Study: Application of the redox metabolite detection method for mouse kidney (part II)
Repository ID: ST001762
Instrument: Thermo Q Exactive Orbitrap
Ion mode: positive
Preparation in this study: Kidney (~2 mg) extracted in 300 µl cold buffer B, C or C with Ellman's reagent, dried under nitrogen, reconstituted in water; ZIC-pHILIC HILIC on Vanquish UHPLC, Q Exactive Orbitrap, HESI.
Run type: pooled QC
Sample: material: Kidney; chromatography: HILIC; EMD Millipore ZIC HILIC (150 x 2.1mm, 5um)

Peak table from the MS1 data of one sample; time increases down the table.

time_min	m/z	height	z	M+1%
3.50	351.169	5.8e4	-	-
3.50	898.785	5.5e4	-	-
3.50	72.081	5.3e4	-	-
3.50	388.394	4.9e4	-	-
3.50	656.582	4.9e4	-	-
3.50	284.331	4.5e4	-	-
3.53	300.091	1.9e5	-	-
3.53	852.890	1.6e5	-	-
3.53	532.015	1.4e5	-	-
3.53	382.207	1.0e5	-	-
3.53	630.050	9.4e4	-	-
3.53	449.969	8.3e4	-	-
3.53	229.154	8.2e4	-	-
3.53	419.111	6.1e4	-	-
3.53	169.086	6.0e4	-	-
3.53	369.352	5.7e4	-	-
3.53	240.179	5.6e4	-	-
3.53	785.653	4.3e4	-	-
3.55	836.916	3.8e5	1	39
3.55	288.180	6.5e4	-	-
3.55	253.118	4.9e4	-	-
3.58	206.048	2.2e5	-	-
3.58	272.060	1.8e5	-	-
3.58	233.149	1.7e5	-	-
3.58	306.111	1.4e5	-	-
3.58	790.575	7.7e4	-	-
3.58	787.667	7.0e4	-	-
3.58	795.603	6.9e4	-	-
3.58	816.590	6.2e4	-	-
3.58	374.228	5.1e4	-	-
3.58	312.228	4.9e4	-	-
3.58	432.238	4.0e4	-	-
3.60	413.138	3.6e5	1	30
3.60	239.175	3.2e5	-	-
3.60	125.096	2.0e5	-	-
3.60	832.584	6.6e4	-	-
3.60	313.176	6.4e4	-	-
3.60	151.061	5.4e4	-	-
3.60	444.332	4.6e4	-	-
3.63	129.091	6.0e4	-	-
3.63	685.203	5.7e4	-	-
3.63	154.061	5.5e4	-	-
3.63	336.311	5.3e4	-	-
3.63	217.107	4.6e4	-	-
3.65	160.133	1.9e5	-	-
3.65	794.723	5.6e4	-	-
3.65	262.165	5.1e4	-	-
3.65	90.659	4.7e4	-	-
3.65	898.784	4.7e4	-	-
3.67	286.103	8.0e4	-	-
3.70	265.121	3.6e5	-	-
3.70	319.138	2.6e5	-	-
3.70	167.081	1.4e5	-	-
3.70	231.134	1.3e5	-	-
3.70	142.086	1.3e5	-	-
3.70	418.939	7.9e4	-	-
3.70	448.349	5.0e4	-	-
3.70	820.619	4.5e4	-	-
3.72	550.218	5.3e4	-	-
3.75	307.059	1.0e5	-	-
3.75	186.185	4.6e4	-	-
3.75	91.054	4.0e4	-	-
3.77	377.145	2.1e5	-	-
3.77	174.076	6.4e4	-	-
3.77	371.101	5.5e4	-	-
3.77	153.127	5.0e4	-	-
3.80	131.034	2.3e5	-	-
3.80	215.066	7.4e4	-	-
3.80	134.060	6.3e4	-	-
3.80	250.188	5.1e4	-	-
3.80	620.437	4.3e4	-	-
3.82	240.102	1.8e5	-	-
3.82	421.959	1.4e5	-	-
3.82	222.079	1.2e5	-	-
3.82	388.393	7.8e4	-	-
3.82	312.167	7.2e4	-	-
3.82	350.987	5.0e4	-	-
3.82	226.159	4.8e4	-	-
3.82	90.768	3.8e4	-	-
3.84	417.997	2.0e5	-	-
3.84	297.144	2.0e5	-	-
3.84	414.236	1.1e5	-	-
3.84	169.061	1.1e5	-	-
3.84	89.997	9.4e4	-	-
3.84	127.087	7.7e4	-	-
3.84	415.973	6.7e4	-	-
3.84	89.996	6.4e4	-	-
3.84	539.163	6.1e4	-	-
3.84	168.065	5.4e4	-	-
3.84	229.199	5.1e4	-	-
3.84	203.103	4.5e4	-	-
3.84	814.970	4.3e4	-	-
3.84	115.112	4.1e4	-	-
3.87	118.123	2.0e5	-	-
3.87	155.081	6.5e4	-	-
3.87	464.144	6.2e4	-	-
3.87	265.180	5.0e4	-	-
3.87	147.080	4.2e4	-	-
3.89	418.009	1.8e5	-	-
3.89	177.091	7.6e4	-	-
3.89	341.397	7.2e4	-	-
3.89	832.904	7.0e4	-	-
3.89	869.944	6.7e4	-	-
3.89	268.190	5.9e4	-	-
3.89	169.086	5.0e4	-	-
3.92	212.102	2.4e5	-	-
3.92	103.500	1.3e5	-	-
3.92	261.144	1.2e5	-	-
3.92	379.972	9.8e4	-	-
3.92	414.226	8.9e4	-	-
3.92	123.117	8.0e4	-	-
3.92	128.071	7.2e4	-	-
3.92	215.164	5.3e4	-	-
3.92	74.060	4.7e4	-	-
3.94	396.980	9.4e4	-	-
3.94	418.932	8.6e4	-	-
3.94	794.723	7.8e4	-	-
3.94	620.167	5.5e4	-	-
3.94	493.980	5.3e4	-	-
3.94	177.055	5.0e4	-	-
3.94	424.363	4.9e4	-	-
3.97	337.031	2.1e5	-	-
3.97	418.950	1.5e5	-	-
3.97	191.111	8.6e4	-	-
3.97	473.321	7.7e4	-	-
3.97	482.405	7.6e4	-	-
3.97	730.166	7.5e4	-	-
3.97	229.154	6.5e4	-	-
3.97	785.653	6.2e4	-	-
3.97	468.389	5.2e4	-	-
3.97	448.350	4.3e4	-	-
3.99	311.164	2.8e5	-	-
3.99	219.134	2.3e5	-	-
3.99	437.935	1.3e5	-	-
3.99	173.100	7.6e4	-	-
3.99	336.105	5.2e4	-	-
3.99	262.165	5.1e4	-	-
4.01	90.548	2.4e5	-	-
4.01	475.953	2.0e5	1	26
4.01	492.986	1.1e5	-	-
4.01	823.758	7.1e4	-	-
4.01	90.659	6.9e4	-	-
4.01	164.971	6.3e4	-	-
4.01	656.582	5.0e4	-	-
4.04	459.975	1.8e5	1	39
4.04	90.546	1.7e5	-	-
4.04	587.021	1.6e5	-	-
4.04	160.120	8.6e4	-	-
4.04	198.113	7.0e4	-	-
4.04	185.117	6.0e4	-	-
4.04	231.097	5.6e4	-	-
4.04	251.047	5.3e4	-	-
4.04	450.933	4.6e4	-	-
4.06	876.801	3.2e5	-	-
4.06	113.035	9.8e4	-	-
4.06	317.149	8.6e4	-	-
4.06	846.754	7.0e4	-	-
4.06	872.770	6.8e4	-	-
4.06	154.086	6.3e4	-	-
4.06	415.211	5.7e4	-	-
4.06	212.164	5.5e4	-	-
4.06	764.559	5.3e4	-	-
4.06	183.138	4.3e4	-	-
4.09	268.118	2.8e5	-	-
4.09	830.906	2.3e5	1	43
4.09	818.932	1.9e5	-	-
4.09	220.027	1.2e5	-	-
4.09	240.142	1.2e5	-	-
4.09	496.939	1.1e5	-	-
4.09	670.988	1.1e5	-	-
4.09	236.113	9.5e4	-	-
4.09	264.107	8.0e4	-	-
4.09	158.081	7.8e4	-	-
4.09	267.986	6.8e4	-	-
4.09	220.178	6.2e4	-	-
4.09	197.128	5.5e4	-	-
4.09	685.203	4.8e4	-	-
4.11	276.180	2.1e5	-	-
4.11	268.123	1.2e5	-	-
4.11	253.093	6.3e4	-	-
4.11	111.117	5.3e4	-	-
4.11	174.022	5.2e4	-	-
4.13	204.087	8.4e4	-	-
4.13	160.097	6.7e4	-	-
4.13	229.235	6.7e4	-	-
4.13	308.279	6.7e4	-	-
4.13	253.180	6.5e4	-	-
4.13	155.118	4.8e4	-	-
4.13	142.086	4.8e4	-	-
4.13	312.228	4.6e4	-	-
4.16	260.160	2.2e5	-	-
4.16	234.134	1.5e5	-	-
4.16	343.114	1.1e5	-	-
4.16	251.077	8.7e4	-	-
4.16	273.144	7.7e4	-	-
4.18	852.890	2.2e5	1	36
4.18	88.022	2.1e5	-	-
4.18	294.100	1.3e5	-	-
4.18	262.176	1.2e5	-	-
4.18	172.060	8.7e4	-	-
